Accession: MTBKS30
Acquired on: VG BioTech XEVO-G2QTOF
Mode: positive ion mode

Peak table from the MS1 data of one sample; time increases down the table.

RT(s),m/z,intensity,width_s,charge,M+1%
349,531.210,6.2e2,1,-,-
349,581.206,3.0e2,1,-,-
350,610.267,5.9e2,1,1,38
350,529.226,5.4e2,1,-,-
350,745.133,3.3e2,1,-,-
350,612.162,5.7e2,2,-,-
350,450.240,4.9e2,1,-,-
350,547.212,8.0e2,1,-,-
350,1140.357,6.6e2,1,-,-
350,745.141,3.5e2,2,-,-
350,531.194,5.8e2,2,-,-
350,493.177,4.1e2,0,-,-
350,459.177,3.4e2,0,-,-
350,612.253,7.1e2,2,1,57
350,1218.357,3.6e2,1,-,-
350,749.147,3.4e2,1,-,-
350,503.195,3.2e2,2,-,-
351,532.210,4.1e2,0,-,-
351,1121.381,3.9e2,1,-,-
351,747.140,8.1e2,2,-,-
351,591.159,3.5e2,1,-,-
351,460.172,3.8e2,1,-,-
351,749.111,3.3e2,1,-,-
351,531.218,4.3e2,1,-,-
352,749.137,5.3e2,1,-,-
352,1219.322,4.5e2,2,-,-
352,651.187,8.5e2,1,1,54
352,493.194,3.4e2,1,-,-
352,1022.355,3.3e2,2,-,-
352,1039.416,7.1e2,2,-,-
352,509.182,4.2e2,3,1,50
352,747.163,3.2e2,1,1,53
352,501.211,3.0e2,1,-,-
352,188.956,3.4e2,1,-,-
352,493.187,5.2e2,4,-,-
352,1121.388,5.7e2,1,-,-
352,459.180,4.4e2,3,-,-
352,613.167,3.0e2,2,-,-
352,1141.376,3.5e2,2,-,-
352,650.214,8.7e2,1,-,-
352,153.125,3.2e2,1,-,-
353,1140.345,8.5e2,3,1,43
353,591.158,5.6e2,3,-,-
353,747.122,3.9e2,1,-,-
353,449.228,3.7e2,1,-,-
353,1217.306,8.2e2,2,-,-
353,1040.383,5.9e2,2,1,28
353,1039.427,5.5e2,1,-,-
353,1219.343,4.8e2,1,-,-
353,465.196,3.3e2,3,-,-
353,1022.381,6.7e2,1,-,-
353,528.226,3.1e2,2,-,-
353,531.206,8.3e2,1,-,-
353,1218.353,4.8e2,1,-,-
354,531.215,6.9e2,1,-,-
354,748.153,3.5e2,2,-,-
354,1234.342,3.2e2,1,-,-
354,513.205,5.0e2,2,-,-
354,1039.364,4.1e2,1,-,-
354,612.157,6.3e2,1,-,-
354,459.161,6.0e2,1,-,-
354,485.220,5.7e2,2,-,-
354,1140.357,7.5e2,1,-,-
354,1218.370,3.4e2,1,-,-
354,1218.335,6.9e2,2,-,-
354,1022.413,3.9e2,1,-,-
355,591.150,3.7e2,3,-,-
355,509.195,3.3e2,2,-,-
355,493.183,3.0e2,1,-,-
355,1021.418,3.9e2,1,-,-
355,612.185,5.4e2,1,-,-
355,567.231,8.3e2,1,-,-
355,1040.421,4.5e2,1,-,-
355,745.132,4.2e2,1,1,27
355,1140.381,4.2e2,1,-,-
356,1139.408,6.7e2,1,1,52
356,1121.362,3.6e2,1,1,33
356,749.140,5.5e2,3,-,-
356,909.473,3.1e2,1,-,-
356,512.190,7.9e2,1,-,-
356,1039.407,4.3e2,1,-,-
356,153.129,3.4e2,1,-,-
356,909.454,7.2e2,1,-,-
356,459.163,3.3e2,1,-,-
356,563.188,5.5e2,0,-,-
356,909.432,4.4e2,2,-,-
356,530.216,3.8e2,1,-,-
357,169.085,5.6e2,3,-,-
357,485.199,4.2e2,1,-,-
357,529.198,7.7e2,1,-,-
357,1139.346,4.2e2,1,-,-
357,644.388,3.7e2,1,-,-
357,910.469,3.5e2,1,-,-
358,1138.368,6.3e2,1,-,-
358,158.962,7.4e2,3,-,-
358,512.196,6.3e2,1,-,-
358,564.199,6.3e2,1,-,-
358,163.036,3.9e2,4,-,-
358,747.129,3.3e2,1,-,-
359,484.201,8.3e2,1,-,-
359,186.958,3.4e2,1,-,-
359,650.182,3.2e2,2,1,24
359,565.201,3.2e2,2,-,-
359,130.966,3.5e2,2,-,-
360,110.020,3.5e2,6,-,-
360,492.176,3.9e2,1,-,-
361,492.160,3.3e2,1,-,-
361,510.164,6.7e2,1,-,-
361,564.202,5.6e2,1,-,-
361,564.187,4.1e2,1,-,-
361,169.977,3.6e2,2,-,-
361,483.193,7.8e2,1,-,-
362,600.306,3.5e2,1,-,-
362,492.176,8.6e2,1,-,-
362,566.154,3.1e2,2,-,-
362,128.950,3.1e2,2,-,-
362,564.200,4.3e2,2,-,-
362,570.239,3.7e2,1,-,-
363,564.188,4.0e2,1,-,-
363,483.210,4.6e2,1,-,-
363,483.198,5.3e2,1,-,-
363,155.071,3.8e2,2,-,-
363,151.112,5.0e2,3,-,-
363,212.132,3.6e2,1,-,-
363,133.101,5.5e2,2,-,-
364,563.179,6.3e2,1,-,-
364,483.189,3.2e2,1,-,-
364,572.255,3.2e2,1,-,-
364,565.154,4.3e2,1,-,-
365,563.190,6.3e2,2,-,-
365,133.100,4.3e2,1,-,-
365,133.103,4.1e2,1,-,-
365,169.978,3.2e2,3,-,-
365,563.201,6.1e2,1,-,-
365,491.163,3.3e2,1,-,-
365,510.191,3.1e2,1,-,-
365,169.974,3.1e2,1,-,-
366,186.956,3.6e2,2,-,-
367,609.169,5.3e2,1,-,-
367,153.127,3.4e2,1,-,-
368,609.162,4.1e2,1,-,-
368,213.144,3.1e2,2,-,-
368,213.148,3.1e2,1,-,-
368,169.975,3.1e2,2,-,-
369,184.986,3.2e2,1,-,-
369,609.174,3.2e2,2,-,-
369,532.251,3.0e2,1,-,-
369,553.177,3.1e2,1,-,-
369,515.229,3.1e2,3,-,-
370,497.215,4.4e2,1,-,-
370,515.234,3.7e2,1,-,-
370,532.253,4.0e2,2,-,-
370,609.163,3.1e2,1,-,-
370,112.017,7.5e2,13,-,-
371,226.187,3.6e2,1,-,-
371,186.954,3.1e2,1,-,-
372,226.181,5.6e2,2,-,-
372,169.974,3.2e2,2,-,-
372,130.967,4.1e2,1,-,-
373,130.970,4.0e2,1,-,-
373,171.144,3.1e2,1,-,-
373,110.020,5.6e2,3,-,-
374,674.246,3.5e2,0,-,-
374,511.200,7.8e2,2,-,-
374,130.966,3.4e2,6,-,-
376,139.989,3.3e2,2,-,-
376,674.214,7.0e2,2,-,-
376,707.375,4.2e2,0,-,-
377,110.020,6.2e2,5,-,-
377,184.986,3.3e2,4,-,-
378,169.978,3.6e2,1,-,-
378,709.369,4.4e2,1,-,-
378,423.284,3.7e2,1,-,-
378,423.293,5.1e2,1,-,-
379,572.256,3.8e2,1,-,-
379,523.193,3.0e2,1,-,-
379,295.228,3.5e2,2,-,-
379,423.287,5.3e2,1,-,-
379,565.151,8.1e2,3,-,-
379,121.101,3.0e2,2,-,-
380,303.568,3.1e2,1,-,-
380,523.196,5.2e2,3,1,16
380,295.232,3.2e2,1,-,-
380,573.252,3.1e2,1,-,-
380,112.023,3.1e2,1,-,-
380,186.954,3.1e2,1,-,-
381,219.172,7.0e2,3,-,-
381,219.175,8.4e2,3,-,-
381,545.214,3.4e2,1,-,-
381,572.245,5.7e2,1,1,29
381,295.224,4.9e2,2,-,-
382,293.215,4.5e2,0,-,-
382,169.975,3.2e2,1,-,-
382,155.106,5.9e2,3,-,-
383,295.231,3.6e2,1,-,-
383,275.199,4.1e2,1,-,-
383,110.020,5.8e2,1,-,-
384,544.286,3.4e2,1,-,-
384,184.987,4.4e2,2,-,-
384,293.207,5.7e2,1,-,-
385,112.020,5.9e2,1,-,-
385,674.224,3.8e2,0,-,-
386,566.211,5.2e2,1,-,-
387,674.230,4.8e2,2,-,-
388,553.236,5.1e2,1,1,43
388,590.206,3.6e2,1,-,-
388,565.195,4.4e2,1,-,-
388,535.238,6.8e2,3,-,-
388,589.195,5.6e2,2,-,-
388,425.306,5.2e2,2,-,-
388,553.257,8.2e2,1,-,-
388,443.312,6.0e2,1,-,-
388,691.377,5.9e2,2,-,-
388,709.401,5.3e2,1,-,-
388,443.321,4.1e2,2,-,-
389,184.988,3.4e2,1,-,-
389,153.128,3.7e2,3,-,-
389,553.249,8.3e2,3,1,32
389,425.302,4.8e2,1,-,-
389,590.223,3.3e2,1,-,-
389,691.366,4.1e2,1,-,-
389,169.978,3.5e2,2,-,-
391,589.215,5.8e2,2,-,-
391,530.180,3.2e2,3,-,-
391,153.128,3.3e2,2,-,-
392,565.207,3.2e2,2,-,-
392,128.952,3.2e2,1,-,-
392,186.954,3.2e2,1,-,-
394,184.982,3.1e2,1,-,-
395,158.001,3.3e2,1,-,-
395,169.978,3.1e2,2,-,-
395,184.985,3.4e2,2,-,-
396,186.956,3.5e2,2,-,-
396,326.083,3.3e2,1,-,-
396,334.086,3.0e2,1,-,-
396,556.251,4.9e2,3,-,-
396,1021.368,3.5e2,1,-,-
397,110.019,3.7e2,2,-,-
397,324.083,3.2e2,1,-,-
397,325.590,3.2e2,2,-,-
397,325.587,4.7e2,2,-,-
397,529.223,7.9e2,2,1,47
397,565.145,6.1e2,1,1,29
397,326.082,5.0e2,1,-,-
397,316.104,4.7e2,1,1,19
397,550.155,6.3e2,3,-,-
397,304.576,4.6e2,2,-,-
397,510.176,3.5e2,2,-,-
397,496.192,3.5e2,1,-,-
397,326.087,6.8e2,3,2,44
397,334.084,5.7e2,3,-,-
397,475.173,5.0e2,3,-,-
397,332.084,3.0e2,1,-,-
398,509.166,6.2e2,1,-,-
398,551.163,4.8e2,1,-,-
398,324.098,4.6e2,2,-,-
398,568.215,3.7e2,2,-,-
398,325.596,3.3e2,1,-,-
398,1021.380,5.3e2,1,-,-
398,513.211,3.1e2,1,-,-
398,535.237,4.9e2,1,1,32
398,110.020,4.5e2,0,-,-
398,1037.383,4.4e2,2,-,-
398,332.093,3.3e2,1,-,-
398,495.178,5.9e2,1,-,-
398,544.222,4.9e2,4,-,-
398,565.148,5.2e2,1,-,-
398,547.158,3.1e2,2,-,-
398,565.136,3.5e2,1,-,-
398,450.199,3.4e2,1,-,-
398,530.207,3.2e2,1,-,-
399,334.090,4.5e2,1,-,-
399,304.572,5.4e2,1,-,-
399,512.193,6.8e2,1,-,-
399,535.247,4.0e2,1,-,-
399,90.507,3.9e2,0,-,-
399,510.191,3.0e2,3,-,-
399,303.583,3.2e2,1,-,-
399,502.279,3.1e2,2,-,-
399,333.589,4.1e2,1,-,-
399,544.214,3.8e2,1,-,-
399,171.141,3.1e2,0,-,-
399,449.191,4.5e2,1,-,-
399,468.242,4.4e2,2,-,-
400,495.180,5.1e2,1,-,-
400,535.229,4.2e2,1,-,-
400,529.194,8.1e2,1,-,-
400,509.170,5.0e2,1,-,-
401,528.212,5.7e2,1,-,-
402,528.186,4.3e2,1,-,-
402,467.239,5.9e2,1,-,-
402,111.519,3.3e2,1,-,-
403,184.986,3.6e2,1,-,-
403,90.503,3.2e2,1,-,-
403,527.183,4.8e2,1,-,-
403,110.023,3.1e2,1,-,-
404,111.522,3.0e2,1,-,-
404,527.179,3.6e2,0,-,-
404,503.201,3.9e2,1,-,-
404,503.209,5.3e2,1,-,-
404,139.989,3.1e2,1,-,-
405,169.979,3.5e2,1,-,-
405,527.187,6.7e2,3,-,-
405,503.214,4.3e2,3,1,33
407,509.191,5.0e2,2,-,-
407,110.020,5.0e2,7,-,-
409,90.507,3.7e2,2,-,-
410,509.179,8.6e2,2,1,54
410,184.984,3.9e2,1,-,-
411,110.019,5.3e2,1,-,-
411,109.101,3.8e2,1,-,-
411,421.240,5.5e2,4,-,-
411,155.107,5.2e2,2,-,-
411,586.228,4.8e2,3,-,-
411,393.241,4.2e2,2,-,-
411,519.214,6.9e2,1,-,-
411,509.185,8.3e2,2,-,-
411,520.210,3.2e2,1,-,-
412,184.987,3.2e2,1,-,-
412,130.969,3.0e2,1,-,-
413,519.208,6.5e2,1,-,-
413,565.204,5.3e2,2,1,40
413,111.521,4.2e2,2,-,-
413,509.176,3.9e2,1,-,-
413,113.017,3.2e2,1,-,-
414,630.270,4.8e2,2,-,-
414,671.329,4.5e2,1,-,-
414,533.209,3.2e2,2,-,-
414,90.506,4.2e2,1,-,-
414,689.344,3.2e2,2,-,-
414,630.281,4.5e2,3,-,-
414,184.986,3.9e2,1,-,-
415,630.271,4.9e2,1,-,-
415,228.196,5.9e2,3,-,-
415,90.503,3.1e2,1,-,-
415,671.358,3.8e2,1,-,-
415,423.291,3.6e2,0,-,-
415,672.345,3.2e2,2,-,-
415,169.972,3.0e2,1,-,-
415,533.222,4.7e2,1,-,-
415,441.306,4.2e2,1,-,-
416,181.123,3.0e2,3,-,-
416,184.982,3.1e2,1,-,-
416,90.504,3.1e2,1,-,-
417,228.195,4.9e2,1,-,-
417,130.968,3.4e2,1,-,-
417,102.035,3.2e2,1,-,-
417,110.020,5.6e2,2,-,-
418,111.523,4.1e2,1,-,-
419,139.988,3.1e2,2,-,-
419,184.984,3.7e2,2,-,-
420,279.089,5.7e2,1,-,-
420,280.099,3.2e2,0,-,-
421,280.096,4.3e2,1,-,-
422,90.505,3.0e2,2,-,-
422,184.988,3.6e2,1,-,-
422,279.089,6.8e2,1,-,-
423,110.017,3.4e2,2,-,-
423,90.505,4.9e2,1,-,-
424,169.977,3.2e2,1,-,-
424,214.086,4.2e2,1,-,-
424,324.216,3.8e2,1,-,-
424,184.983,3.0e2,2,-,-
427,184.987,4.0e2,1,-,-
428,90.508,3.0e2,2,-,-
429,184.982,3.0e2,2,-,-
430,111.523,3.4e2,1,-,-
430,589.211,3.3e2,1,-,-
430,589.220,3.7e2,2,-,-
431,184.985,3.8e2,3,-,-
431,139.987,3.8e2,1,-,-
432,90.506,3.2e2,3,-,-
432,139.989,3.4e2,1,-,-
433,110.019,4.0e2,4,-,-
434,467.242,5.2e2,2,-,-
434,111.521,3.4e2,3,-,-
435,184.986,5.0e2,8,-,-
439,111.521,3.5e2,2,-,-
439,139.986,3.1e2,2,-,-
442,90.505,3.7e2,2,-,-
443,90.507,3.9e2,1,-,-
444,139.988,3.7e2,2,-,-
444,149.027,5.3e2,1,-,-
446,184.985,5.6e2,1,-,-
447,111.522,3.1e2,2,-,-
447,505.205,4.6e2,1,1,20
447,178.060,3.1e2,1,-,-
448,450.233,7.8e2,3,-,-
448,512.306,7.6e2,1,-,-
448,505.196,5.6e2,1,1,22
449,512.301,6.0e2,2,-,-
449,505.193,4.6e2,2,1,54
449,450.242,6.6e2,1,-,-
449,139.988,4.1e2,1,-,-
450,184.985,4.1e2,2,-,-
450,113.016,3.0e2,1,-,-
451,512.310,4.3e2,1,-,-
451,505.195,3.1e2,1,-,-
451,111.520,4.5e2,2,-,-
451,110.020,4.0e2,2,-,-
